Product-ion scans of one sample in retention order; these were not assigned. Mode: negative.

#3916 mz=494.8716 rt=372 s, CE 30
* [55.0003, 760]
* [95.9215, 761]
* [142.1774, 756]
* [149.0369, 772]
* [151.8187, 864]
* [207.0009, 846]
* [254.8341, 956]
* [283.0002, 879]
* [303.3712, 835]
* [316.2254, 999]

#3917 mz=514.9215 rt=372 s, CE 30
* [54.9621, 886]
* [92.0485, 999]
* [97.0101, 949]
* [133.1137, 905]
* [162.1144, 911]
* [165.8865, 848]
* [277.8949, 899]
* [479.3176, 976]

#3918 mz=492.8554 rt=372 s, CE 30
* [71.0180, 763]
* [73.9957, 887]
* [102.1309, 861]
* [130.0396, 957]
* [302.8951, 911]
* [390.4287, 876]
* [413.3159, 914]
* [472.1409, 999]

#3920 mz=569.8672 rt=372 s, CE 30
* [61.9873, 810]
* [86.9097, 74]
* [95.9399, 82]
* [98.0888, 87]
* [121.0862, 80]
* [210.2317, 999]
* [210.2448, 328]
* [374.8078, 79]

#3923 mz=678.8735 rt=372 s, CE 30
* [51.0383, 733]
* [53.0791, 771]
* [78.9782, 692]
* [86.9527, 688]
* [100.9326, 999]
* [115.9195, 914]
* [116.0475, 866]
* [153.1462, 739]
* [314.0688, 872]
* [354.9816, 705]
* [385.0001, 813]
* [397.1219, 870]
* [398.9819, 771]
* [441.7012, 824]

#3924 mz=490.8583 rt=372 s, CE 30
* [50.9103, 994]
* [63.9128, 825]
* [78.9605, 825]
* [143.1830, 859]
* [363.0508, 999]

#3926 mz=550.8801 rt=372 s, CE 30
* [60.0184, 75]
* [65.0883, 73]
* [78.9179, 73]
* [96.9849, 78]
* [145.1023, 78]
* [210.1672, 335]
* [210.1799, 999]
* [436.5208, 87]
* [456.7202, 74]

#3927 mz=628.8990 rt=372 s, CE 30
* [65.9963, 401]
* [80.0969, 340]
* [86.9599, 411]
* [115.9196, 999]
* [123.8524, 367]
* [162.0909, 380]
* [185.1185, 393]
* [192.8016, 383]
* [396.2018, 374]
* [467.9407, 381]
* [482.1056, 396]
* [520.1415, 420]
* [607.1737, 412]

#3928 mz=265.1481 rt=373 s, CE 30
* [82.9000, 52]
* [96.9589, 140]
* [127.0950, 50]
* [212.8699, 299]
* [265.1479, 999]

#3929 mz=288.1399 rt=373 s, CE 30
* [50.0611, 103]
* [78.9081, 112]
* [99.9248, 113]
* [100.9324, 120]
* [116.9278, 109]
* [159.0474, 107]
* [174.9554, 139]
* [177.1893, 97]
* [202.0292, 109]
* [210.2197, 999]
* [210.2323, 574]
* [210.2398, 181]
* [213.1012, 117]
* [245.0847, 854]
* [249.2200, 112]

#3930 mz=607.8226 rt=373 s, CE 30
* [59.0152, 326]
* [61.9872, 999]
* [88.9862, 350]
* [172.7876, 365]
* [197.1582, 356]
* [524.9973, 384]

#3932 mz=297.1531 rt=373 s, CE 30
* [61.9843, 17]
* [63.0021, 14]
* [162.0841, 19]
* [203.9599, 13]
* [297.1530, 999]

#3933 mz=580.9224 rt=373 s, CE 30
* [89.0151, 531]
* [100.9325, 999]
* [115.9198, 902]
* [154.9775, 573]
* [158.9752, 624]
* [172.1368, 502]
* [212.1952, 571]
* [221.1967, 486]
* [265.3321, 650]
* [323.9149, 603]
* [347.9007, 625]
* [369.7225, 589]
* [539.0959, 598]
* [546.7343, 555]

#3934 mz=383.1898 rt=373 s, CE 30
* [51.9835, 76]
* [59.0127, 101]
* [98.1025, 76]
* [99.9248, 247]
* [104.9643, 78]
* [109.1105, 77]
* [110.9474, 66]
* [116.9277, 495]
* [255.9694, 69]
* [383.1895, 999]

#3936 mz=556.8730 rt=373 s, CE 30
* [80.8857, 812]
* [151.1771, 794]
* [379.7164, 999]
* [452.3839, 974]

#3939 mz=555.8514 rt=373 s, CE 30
* [61.9872, 737]
* [66.7962, 78]
* [75.9340, 77]
* [91.6696, 80]
* [210.7449, 999]
* [302.6043, 251]
* [376.5519, 86]

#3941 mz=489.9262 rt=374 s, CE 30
* [55.9218, 71]
* [61.9872, 313]
* [172.1158, 85]
* [210.8531, 139]
* [210.8632, 999]
* [486.2815, 90]

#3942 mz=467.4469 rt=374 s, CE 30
* [57.0131, 386]
* [59.0128, 999]
* [61.9872, 911]
* [62.0324, 358]
* [96.9917, 442]
* [114.0212, 476]
* [145.0682, 380]
* [234.9198, 466]
* [267.0504, 443]
* [347.4180, 414]
* [414.7090, 432]
* [423.4228, 787]
* [424.0363, 410]
* [435.1969, 430]
* [437.4384, 521]
* [467.4467, 539]

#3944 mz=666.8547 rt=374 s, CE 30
* [89.9299, 117]
* [100.9326, 791]
* [115.9197, 999]
* [148.9805, 112]
* [158.9749, 818]
* [551.7368, 141]

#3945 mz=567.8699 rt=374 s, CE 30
* [61.9873, 841]
* [63.8862, 82]
* [77.0714, 91]
* [128.8408, 84]
* [208.8431, 89]
* [210.2578, 999]
* [340.3390, 97]
* [381.0696, 101]
* [410.0487, 97]
* [470.1815, 109]

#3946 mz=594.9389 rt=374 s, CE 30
* [86.0056, 759]
* [115.9193, 999]
* [132.0935, 974]
* [138.8744, 805]
* [143.0608, 819]
* [216.8170, 863]
* [219.9262, 826]
* [247.2947, 762]
* [303.3201, 866]
* [322.3425, 903]
* [368.6663, 918]
* [489.9572, 799]

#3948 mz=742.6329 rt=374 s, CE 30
* [55.9930, 111]
* [61.9873, 999]
* [102.0153, 116]
* [209.1630, 104]
* [256.1320, 110]
* [276.2432, 124]
* [356.0764, 100]
* [385.9081, 111]
* [404.8823, 108]
* [466.9831, 131]
* [510.2646, 119]
* [570.3973, 115]
* [592.8846, 117]
* [619.7331, 103]

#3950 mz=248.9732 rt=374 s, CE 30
* [248.9008, 6]
* [248.9425, 8]
* [248.9732, 999]
* [249.0034, 6]

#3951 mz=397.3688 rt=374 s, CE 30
* [53.9129, 121]
* [58.8921, 96]
* [59.0127, 954]
* [81.0172, 119]
* [93.9264, 94]
* [129.9107, 124]
* [210.8592, 999]
* [210.8716, 277]
* [255.7850, 106]
* [305.1787, 116]
* [358.2693, 108]
* [367.3598, 108]
* [386.3717, 116]
* [397.3688, 576]

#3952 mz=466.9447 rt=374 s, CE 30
* [59.0127, 999]
* [67.0054, 556]
* [70.0474, 466]
* [84.9249, 451]
* [138.0496, 505]
* [210.2635, 595]
* [256.9173, 507]
* [279.9529, 576]

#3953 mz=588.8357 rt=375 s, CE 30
* [52.0666, 752]
* [73.0552, 999]
* [82.9116, 863]
* [179.1401, 931]
* [344.9937, 919]
* [360.6510, 894]
* [385.7584, 918]
* [419.3504, 932]
* [420.6985, 959]
* [424.0028, 866]
* [431.1448, 923]

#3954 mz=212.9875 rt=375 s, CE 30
* [68.9949, 53]
* [72.0852, 39]
* [112.9848, 128]
* [118.9232, 222]
* [128.0093, 999]
* [156.1031, 49]
* [168.9887, 457]
* [180.9070, 48]
* [186.2120, 52]

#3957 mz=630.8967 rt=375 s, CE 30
* [62.0005, 187]
* [100.9325, 552]
* [115.8774, 131]
* [115.9198, 999]
* [116.0988, 133]
* [120.1072, 143]
* [144.0340, 179]
* [158.9748, 490]
* [208.9995, 170]

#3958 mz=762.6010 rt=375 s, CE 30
* [61.9873, 999]
* [210.9071, 317]

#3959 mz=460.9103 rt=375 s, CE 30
* [83.9970, 635]
* [109.8514, 735]
* [133.9871, 725]
* [137.8243, 704]
* [162.0871, 763]
* [283.8019, 831]
* [311.8564, 719]
* [395.2498, 999]
* [415.4275, 753]

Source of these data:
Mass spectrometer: Thermo Q Exactive HF-X Orbitrap
Run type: pooled QC
Method: reversed phase C30, polarity switching
Sample: sample source: Plasma VLDL Fraction; material: Blood (plasma); chromatography: Reversed phase; Thermo Accucore C30 (150 x 2.1 mm, 2.6 µm); sec fraction: QC Pool
Project: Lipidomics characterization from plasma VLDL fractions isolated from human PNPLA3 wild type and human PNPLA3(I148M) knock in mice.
